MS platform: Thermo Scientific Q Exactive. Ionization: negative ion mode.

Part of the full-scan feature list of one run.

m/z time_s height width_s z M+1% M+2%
209.154 154 3.1e5 3 - - -
359.165 154 3.1e5 5 1 32 -
165.894 154 2.9e5 2 - - -
486.388 154 2.7e5 2 - - -
88.004 154 2.5e5 9 - - -
274.099 154 2.2e5 3 - - -
443.247 154 2.0e5 12 - - -
162.112 154 1.8e5 12 - - -
345.185 154 1.8e5 3 - - -
367.212 154 1.8e5 5 - - -
415.691 154 1.7e5 4 - - -
241.181 154 1.6e5 3 - - -
299.026 154 1.4e5 2 - - -
345.149 154 1.4e5 3 - - -
216.106 155 8.8e5 4 - - -
401.291 155 7.0e5 6 - - -
269.610 155 4.7e5 4 2 31 -
221.154 155 4.5e5 7 - - -
613.541 155 3.6e5 6 - - -
317.130 155 3.1e5 2 - - -
445.352 155 2.8e5 5 - - -
159.102 155 2.7e5 4 - - -
178.051 155 2.5e5 4 - - -
163.896 155 2.5e5 3 - - -
120.016 155 2.3e5 2 - - -
252.884 155 1.6e5 5 - - -
254.882 155 1.5e5 2 - - -
152.035 155 1.4e5 132 - - -
428.112 155 1.3e5 5 - - -
393.279 155 9.1e5 5 1 25 42
96.960 155 7.7e5 10 - - -
271.119 155 7.1e5 6 - - -
467.244 155 4.3e5 4 - - -
421.300 155 4.3e5 6 - - -
255.099 155 3.9e5 7 - - -
494.258 155 3.4e5 4 - - -
349.205 155 3.0e5 4 - - -
405.207 155 2.5e5 5 - - -
269.118 155 2.2e5 5 - - -
513.415 155 2.0e5 2 - - -
